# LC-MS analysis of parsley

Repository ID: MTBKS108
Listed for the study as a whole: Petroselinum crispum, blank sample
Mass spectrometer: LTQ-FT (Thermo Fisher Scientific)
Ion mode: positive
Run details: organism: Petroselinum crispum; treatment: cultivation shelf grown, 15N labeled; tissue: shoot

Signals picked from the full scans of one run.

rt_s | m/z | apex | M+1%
5729 | 710.446 | 3.0e5 | 40
5729 | 693.420 | 2.1e5 | 44
5749 | 618.426 | 7.7e5 | 43
5782 | 719.376 | 2.6e5 | 43
5786 | 698.447 | 3.6e5 | 41
5830 | 473.362 | 2.6e5 | 36
5839 | 864.526 | 2.2e5 | 54
5870 | 796.521 | 2.2e5 | -
5877 | 803.385 | 2.4e5 | 47
5926 | 665.424 | 2.3e5 | 38
5938 | 940.570 | 2.4e5 | -
5943 | 599.409 | 1.9e6 | 48
5943 | 903.526 | 6.1e5 | 60
5943 | 617.418 | 5.5e5 | 43
5954 | 615.404 | 1.1e6 | 62
5963 | 581.399 | 4.3e5 | 44
5982 | 938.563 | 1.2e6 | 57
5982 | 959.491 | 7.3e5 | 59
5982 | 794.505 | 3.2e5 | 49
6006 | 583.414 | 6.3e5 | 42
6026 | 619.434 | 9.2e5 | 34
6026 | 618.427 | 9.0e5 | -
6026 | 726.479 | 7.1e5 | 45
6026 | 747.408 | 3.4e5 | 50
6030 | 794.504 | 4.1e5 | 52
6030 | 815.435 | 2.9e5 | 47
6060 | 619.434 | 2.0e6 | 37
6060 | 618.427 | 1.9e6 | -
6068 | 682.616 | 3.8e5 | 52
6068 | 352.321 | 2.4e5 | 33
6076 | 794.504 | 3.6e5 | 43
6079 | 780.526 | 7.5e5 | 46
6079 | 801.455 | 2.5e5 | 45
6083 | 745.489 | 4.5e5 | 46
6083 | 375.268 | 2.5e5 | -
6087 | 618.427 | 2.0e6 | -
6087 | 619.433 | 1.6e6 | 32
6087 | 601.423 | 7.2e5 | 43
6091 | 617.420 | 5.2e5 | -
6095 | 336.326 | 2.0e6 | 24
6111 | 890.562 | 2.6e5 | 59
6113 | 744.504 | 8.5e5 | 52
6113 | 765.436 | 2.2e5 | 47
6118 | 583.440 | 2.1e5 | 40
6121 | 780.525 | 6.7e5 | 49
6121 | 801.453 | 2.2e5 | 46
6125 | 778.510 | 6.2e5 | 48
6125 | 799.440 | 2.5e5 | 41
6125 | 761.484 | 2.2e5 | 47
6140 | 866.542 | 9.6e5 | 55
6140 | 887.470 | 2.6e5 | 52
6140 | 670.581 | 2.1e5 | -
6148 | 401.284 | 3.2e5 | 36
6152 | 611.243 | 2.0e6 | 38
6152 | 610.245 | 2.7e5 | -
6155 | 778.509 | 2.9e5 | 56
6159 | 352.321 | 2.7e6 | 24
6159 | 664.606 | 1.5e6 | 51
6159 | 335.294 | 5.8e5 | 29
6159 | 703.635 | 5.6e5 | 48
6159 | 390.277 | 4.3e5 | 27
6159 | 374.303 | 3.5e5 | 26
6167 | 491.316 | 4.1e5 | 37
6175 | 567.254 | 1.2e6 | 38
6175 | 566.257 | 2.1e5 | -
6179 | 670.581 | 2.7e5 | -
6194 | 616.409 | 1.2e6 | -
6199 | 617.420 | 5.0e6 | 44
6199 | 655.376 | 1.2e6 | 45
6199 | 639.402 | 1.0e6 | 41
6199 | 746.519 | 2.8e5 | 51
6199 | 1255.816 | 2.3e5 | -
6211 | 645.415 | 2.7e5 | 48
6216 | 583.415 | 1.3e6 | 46
6216 | 565.404 | 6.7e5 | 39
6220 | 633.414 | 3.0e5 | 35
6220 | 649.410 | 2.8e5 | 41
6233 | 599.409 | 3.7e7 | 47
6233 | 615.405 | 1.9e6 | -
6233 | 507.347 | 4.9e5 | 38
6233 | 435.290 | 4.7e5 | 35
6249 | 505.331 | 1.6e6 | 35
6249 | 527.313 | 9.0e5 | 38
6249 | 613.259 | 8.8e5 | 40
6249 | 543.287 | 8.4e5 | 35
6249 | 536.374 | 7.1e5 | 36
6249 | 1031.638 | 5.1e5 | 71
6249 | 550.389 | 4.8e5 | 41
6249 | 487.321 | 4.3e5 | 34
6252 | 581.399 | 2.2e5 | 45
6256 | 926.584 | 1.2e6 | 54
6256 | 947.513 | 5.7e5 | 51
6256 | 585.455 | 4.3e5 | 42
6256 | 940.601 | 2.2e5 | 53
6261 | 931.540 | 2.4e5 | 63
6273 | 605.402 | 2.2e5 | 34
6293 | 594.564 | 2.6e5 | 47
6293 | 282.279 | 2.6e5 | 21
